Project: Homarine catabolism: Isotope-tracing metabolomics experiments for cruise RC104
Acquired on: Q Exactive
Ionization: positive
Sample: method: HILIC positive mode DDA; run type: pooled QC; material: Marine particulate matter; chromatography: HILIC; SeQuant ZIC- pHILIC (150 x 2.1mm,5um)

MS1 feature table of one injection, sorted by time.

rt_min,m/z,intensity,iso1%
12.36,89.0795,1.3e4,-
12.36,188.0668,1.1e4,-
12.36,258.0966,9.3e3,-
12.36,293.0632,8.8e3,-
12.36,112.0997,8.2e3,-
12.36,524.9655,7.9e3,-
12.39,102.5359,1.8e4,-
12.39,122.6881,1.7e4,-
12.39,81.5211,1.3e4,-
12.39,341.0508,1.1e4,-
12.39,118.0613,1.1e4,-
12.41,162.0760,4.4e4,-
12.41,95.0495,3.3e4,-
12.41,538.1974,2.1e4,-
12.43,257.1527,1.5e4,-
12.43,343.2951,1.1e4,-
12.43,198.1276,1.0e4,-
12.43,363.0202,8.3e3,-
12.46,265.0795,2.8e4,-
12.46,144.0654,1.7e4,-
12.46,341.0383,1.3e4,-
12.46,172.1523,1.3e4,-
12.46,398.0423,9.2e3,-
12.46,359.1382,8.8e3,-
12.46,218.1497,8.5e3,-
12.48,522.2026,4.3e4,24
12.48,95.0495,3.5e4,-
12.48,86.0969,2.2e4,-
12.48,219.0974,1.1e4,-
12.48,392.2870,9.4e3,-
12.48,290.2686,8.4e3,-
12.50,159.0764,4.7e4,-
12.50,132.1019,3.9e4,-
12.50,113.0712,1.4e4,-
12.50,159.0165,1.3e4,-
12.50,523.8952,1.1e4,-
12.50,165.1466,8.1e3,-
12.53,240.9980,4.5e4,-
12.53,246.1559,1.5e4,-
12.53,357.0078,9.4e3,-
12.53,217.1068,8.4e3,-
12.53,286.9852,8.4e3,-
12.55,244.2017,9.8e3,-
12.57,159.0164,1.5e4,-
12.57,355.0109,1.3e4,-
12.57,700.2498,9.8e3,-
12.59,503.9108,1.0e4,-
12.59,315.0034,9.6e3,-
12.59,558.9172,8.0e3,-
12.62,137.0559,1.2e4,-
12.62,256.9755,9.8e3,-
12.62,164.6117,9.2e3,-
12.62,96.0448,8.2e3,-
12.65,223.0501,1.2e4,-
12.65,258.0822,1.0e4,-
12.65,74.0243,1.0e4,-
12.65,120.1021,1.0e4,-
12.65,418.9517,9.8e3,-
12.65,104.0372,8.1e3,-
12.67,163.5245,1.1e4,-
12.67,269.9737,8.5e3,-
12.67,234.1851,8.3e3,-
12.67,88.1126,8.3e3,-
12.69,88.0398,2.2e4,-
12.71,140.0148,2.2e4,-
12.71,277.0432,1.8e4,-
12.71,220.1331,1.5e4,-
12.71,311.9660,1.2e4,-
12.71,112.0508,1.1e4,-
12.71,247.1286,8.5e3,-
12.71,225.9840,8.3e3,-
12.71,103.0869,8.2e3,-
12.71,277.0129,7.6e3,-
12.73,161.1284,1.6e4,-
12.73,139.9879,9.3e3,-
12.73,123.1121,8.7e3,-
12.73,177.0508,8.3e3,-
12.73,649.8812,8.1e3,-
12.73,198.1277,7.6e3,-
12.73,240.0140,7.5e3,-
12.75,95.0495,4.0e4,-
12.75,158.0148,3.8e4,-
12.75,215.0889,1.9e4,-
12.75,105.0743,1.1e4,-
12.75,219.0225,1.1e4,-
12.75,388.1809,9.5e3,-
12.75,114.1046,8.7e3,-
12.75,254.0446,8.5e3,-
12.75,219.0473,8.3e3,-
12.75,153.0505,7.8e3,-
12.75,145.9854,7.6e3,-
12.75,236.1127,7.5e3,-
12.78,118.0351,3.2e4,-
12.78,238.0670,2.7e4,-
12.78,197.0406,2.7e4,-
12.78,142.0018,1.3e4,-
12.78,222.0572,1.1e4,-
12.78,685.2581,1.0e4,-
12.80,140.0106,2.2e4,-
12.80,201.0012,1.3e4,-
12.80,223.0561,7.8e3,-
12.80,147.0077,7.5e3,-
12.80,97.0845,7.5e3,-
12.83,115.0602,1.7e4,-
12.83,187.1440,1.0e4,-
12.83,416.9778,9.3e3,-
12.83,101.0794,8.0e3,-
12.85,684.2551,2.8e4,-
12.85,201.0344,1.8e4,-
12.85,123.0153,1.2e4,-
12.85,278.0469,9.2e3,-
12.85,89.0602,8.1e3,-
12.87,74.5312,1.1e4,-
12.87,325.0428,1.1e4,-
12.87,190.0474,1.0e4,-
12.87,544.9369,9.4e3,-
12.87,280.0018,8.8e3,-
12.87,193.1335,8.2e3,-
12.87,359.1384,8.1e3,-
12.87,129.1022,7.9e3,-
12.89,73.5324,4.9e4,-
12.89,255.9622,8.7e3,-
12.89,315.9989,8.4e3,-
12.92,243.0163,1.0e4,-
12.92,186.9608,9.8e3,-
12.92,261.1430,9.6e3,-
12.92,439.1416,9.2e3,-
12.92,123.0553,8.7e3,-
12.92,186.1851,8.3e3,-
12.94,277.1392,1.9e4,-
12.94,462.2177,1.7e4,-
12.94,417.1596,1.1e4,-
12.94,159.0161,9.6e3,-
12.94,128.0707,8.4e3,-
12.94,242.9955,8.1e3,-
12.94,344.9551,7.6e3,-
12.96,170.0116,2.8e4,-
12.96,401.0603,2.0e4,-
12.96,236.0167,1.9e4,-
12.96,272.1425,1.6e4,-
12.96,124.0063,8.7e3,-
12.99,846.3070,1.6e4,47
12.99,439.1293,1.3e4,-
12.99,392.2872,8.0e3,-
13.01,394.0064,9.0e3,-
13.01,159.0171,8.5e3,-
13.03,295.9778,8.2e3,-
13.03,206.9338,7.6e3,-
13.06,111.0555,1.5e4,-
13.06,123.0654,1.2e4,-
13.06,99.0557,1.1e4,-
13.06,642.8869,9.4e3,-
13.06,179.0636,7.5e3,-
13.08,254.9987,1.3e4,-
13.08,232.0927,1.1e4,-
13.10,132.1019,4.1e4,-
13.10,76.0763,1.6e4,-
13.10,91.0547,1.1e4,-
13.10,104.9081,9.8e3,-
13.10,243.2066,8.5e3,-
13.10,99.0921,8.2e3,-
13.10,170.0268,8.0e3,-
13.13,95.0495,3.6e4,-
13.13,83.0162,3.0e4,-
13.13,352.2591,1.1e4,-
13.13,319.1143,1.0e4,-
13.13,440.1158,9.3e3,-
13.13,290.2686,7.8e3,-
13.13,83.0393,7.5e3,-
13.15,498.9499,1.2e4,-
13.15,128.1183,8.9e3,-
13.15,175.1228,8.4e3,-
13.18,524.8963,8.1e3,-
13.18,648.8846,7.7e3,-
13.20,275.1711,2.9e4,-
13.20,234.1850,8.9e3,-
13.20,142.1227,8.3e3,-
13.20,153.0505,7.8e3,-
13.22,237.0007,1.3e4,-
13.22,256.9754,8.9e3,-
13.25,335.0734,4.0e4,-
13.25,123.0158,1.0e4,-
13.25,253.9520,8.8e3,-
13.25,273.9393,7.6e3,-
13.25,149.1172,7.5e3,-
13.27,286.9852,1.1e4,-
13.27,184.0372,9.5e3,-
13.27,103.0869,8.6e3,-
13.27,409.9838,8.0e3,-
13.29,142.0480,1.8e4,-
13.29,230.2476,9.4e3,-
13.32,95.0496,3.5e4,-
13.32,178.1225,1.1e4,-
13.32,418.9516,1.0e4,-
13.32,198.1277,8.3e3,-
13.34,195.9743,4.3e4,-
13.34,123.0073,2.2e4,-
13.34,280.9986,1.1e4,-
13.34,324.0587,8.1e3,-
13.36,308.1159,1.5e4,-
13.36,347.1669,1.2e4,-
13.36,305.1452,9.3e3,-
13.36,224.9873,9.1e3,-
13.36,240.9855,8.6e3,-
13.36,199.0125,7.8e3,-
13.39,261.1555,4.0e4,-
13.39,497.9181,1.1e4,-
13.39,304.9366,1.0e4,-
13.39,498.9146,9.7e3,-
13.39,304.1611,8.4e3,-
13.39,89.0602,7.5e3,-
13.41,142.0263,2.8e4,-
13.41,164.6118,9.0e3,-
13.41,232.1403,8.8e3,-
13.41,138.0549,7.7e3,-
13.43,99.9877,1.1e4,-
13.43,394.0064,1.0e4,-
13.43,384.4024,9.0e3,-
13.46,159.0169,8.8e3,-
13.46,186.9439,7.8e3,-
13.48,319.1146,9.8e3,-
13.50,161.0960,1.8e4,-
13.50,499.9509,8.6e3,-
13.53,112.0508,1.3e4,-
13.53,212.9382,1.2e4,-
13.53,229.1989,7.6e3,-
13.55,131.1179,2.5e4,-
13.58,219.9892,1.9e4,-
13.58,106.0528,1.3e4,-
13.58,390.9392,1.2e4,-
13.58,187.1439,1.1e4,-
13.58,315.0035,1.0e4,-
13.58,123.0660,9.0e3,-
13.58,187.1262,8.8e3,-
13.58,206.9338,8.7e3,-
13.58,210.0582,8.6e3,-
13.58,164.9812,7.9e3,-
13.59,125.0196,3.4e4,-
13.59,522.2025,1.9e4,-
13.59,223.0207,1.4e4,-
13.59,145.9342,1.0e4,-
13.59,222.0572,1.0e4,-
13.59,73.0784,8.7e3,-
13.62,183.0348,1.2e4,-
13.62,254.9654,7.8e3,-
13.64,102.0222,4.4e4,-
13.64,280.1157,1.3e4,-
13.64,91.5428,8.5e3,-
13.64,101.0280,7.6e3,-
13.64,147.0076,7.5e3,-
13.66,125.0470,1.0e4,-
13.66,544.9375,8.5e3,-
13.66,141.1134,8.3e3,-
13.66,416.9777,7.9e3,-
13.66,642.8868,7.6e3,-
13.66,115.0948,7.6e3,-
13.69,300.9652,7.9e3,-
13.71,340.2672,1.9e4,-
13.71,397.9706,1.5e4,-
13.71,123.3942,1.3e4,-
13.71,236.9530,1.1e4,-
13.71,543.9409,9.7e3,-
13.71,198.1276,9.7e3,-
13.71,99.9710,7.8e3,-
13.71,96.0448,7.5e3,-
13.74,120.9724,2.9e4,-
13.74,215.0887,2.0e4,-
13.74,123.0150,9.3e3,-
13.74,290.2686,7.7e3,-
13.76,95.0495,3.8e4,-
13.76,294.9785,9.1e3,-
13.76,103.0869,9.0e3,-
13.76,126.0315,8.8e3,-
13.76,358.2008,8.2e3,-
13.76,330.9750,8.0e3,-
13.76,178.1224,7.7e3,-
13.78,83.0151,5.2e4,-
13.78,175.1228,1.1e4,-
13.78,153.0505,8.7e3,-
13.78,524.8962,8.4e3,-
13.78,142.1226,8.3e3,-
13.78,436.3417,7.8e3,-
13.81,123.0491,3.4e4,-
13.81,260.1505,2.3e4,-
13.81,123.0073,2.0e4,-
13.81,133.0972,1.2e4,-
13.81,139.0282,1.2e4,-
13.81,186.0359,1.1e4,-
13.83,157.9793,2.7e4,-
13.83,179.9967,2.2e4,-
13.83,130.9328,1.9e4,-
13.83,503.9104,1.4e4,-
13.83,198.0116,1.3e4,-
13.83,354.9772,1.1e4,-
13.83,418.9515,1.0e4,-
13.83,502.9143,1.0e4,-
13.83,197.9718,9.2e3,-
13.83,240.1421,8.3e3,-
13.85,284.9877,4.5e4,-
13.85,212.9858,3.0e4,-
13.85,301.9516,1.1e4,-
13.85,647.8832,1.0e4,-
13.85,409.9838,1.0e4,-
13.85,91.5428,1.0e4,-
13.85,183.0782,9.5e3,-
13.85,104.0372,8.6e3,-
13.85,224.9872,8.1e3,-
13.85,186.9439,7.6e3,-
13.87,95.0495,4.7e4,-
13.87,252.1440,3.0e4,-
13.87,173.9923,2.7e4,-
13.87,346.9496,1.8e4,-
13.87,345.9414,1.3e4,-
13.87,159.0158,1.1e4,-
13.87,374.9617,9.5e3,-
13.87,392.2870,9.1e3,-
13.87,269.9736,8.9e3,-
13.87,105.0743,8.6e3,-
13.87,99.0920,8.3e3,-
13.90,359.1381,1.1e4,-
13.90,137.0559,9.5e3,-
13.90,375.1157,9.0e3,-
13.90,434.9291,8.5e3,-
13.90,145.0276,8.5e3,-
13.92,140.0041,3.8e4,-
13.92,238.9878,2.7e4,-
13.92,154.9477,1.9e4,-
13.92,307.9560,1.5e4,-
13.92,517.8907,1.4e4,-
13.92,313.1430,1.1e4,-
13.92,219.0472,9.5e3,-
13.92,159.0613,9.1e3,-
13.92,89.0602,8.1e3,-
13.94,232.9835,2.9e4,-
13.94,88.1126,1.2e4,-
13.94,220.9194,1.2e4,-
13.94,329.9638,8.4e3,-
13.94,164.1279,7.5e3,-
13.97,239.9639,1.8e4,-
13.97,181.9942,7.9e3,-
13.99,267.9762,2.4e4,-
13.99,74.5311,1.3e4,-
13.99,123.0658,9.6e3,-
13.99,179.0636,8.3e3,-
13.99,197.1283,8.1e3,-
13.99,470.9378,7.9e3,-
13.99,112.0997,7.8e3,-
14.01,171.9592,3.9e4,-
14.01,239.9847,2.8e4,-
14.01,247.9602,2.5e4,-
14.01,183.0324,1.1e4,-
14.01,315.9984,8.8e3,-
14.01,426.9479,8.4e3,-
14.04,195.9742,4.8e4,-
14.04,253.9646,3.0e4,-
14.04,122.6881,1.6e4,-
14.04,164.6117,9.1e3,-
14.04,165.1465,8.5e3,-
14.06,496.9170,2.2e4,-
14.06,334.0892,1.6e4,-
14.06,164.0534,1.4e4,-
14.06,95.0859,9.0e3,-
14.06,186.0164,8.2e3,-
14.08,233.9803,3.1e4,-
14.08,412.9471,2.0e4,-
14.08,190.9563,1.8e4,-
14.08,229.9497,1.2e4,-
14.08,308.9900,9.4e3,-
14.08,544.9373,9.2e3,-
14.08,104.9081,8.7e3,-
14.08,123.1123,8.5e3,-
14.10,101.0255,3.7e4,-
14.10,523.8952,1.5e4,-
14.10,123.3942,1.4e4,-
14.10,167.0431,1.2e4,-
14.10,311.9659,1.2e4,-
14.10,303.9587,1.1e4,-
14.10,163.5244,1.0e4,-
14.10,243.0162,7.9e3,-
14.13,95.0495,3.9e4,-
14.13,221.0232,3.7e4,-
14.13,183.0348,1.3e4,-
14.13,278.0633,1.2e4,-
14.13,225.9840,9.8e3,-
14.13,61.0485,7.8e3,-
14.13,115.0948,7.7e3,-
14.15,273.2533,1.2e4,-
14.15,123.0152,1.1e4,-
14.15,125.0470,1.0e4,-
14.15,518.8916,8.2e3,-
14.18,368.9574,1.3e4,-
14.18,261.9458,9.5e3,-
14.18,186.9439,8.6e3,-
14.18,253.9522,8.4e3,-
14.18,181.1626,8.4e3,-
14.18,112.0872,8.0e3,-
14.18,353.9809,7.7e3,-
14.20,222.0239,1.2e4,-
14.20,273.1264,1.1e4,-
14.20,663.8606,9.0e3,-
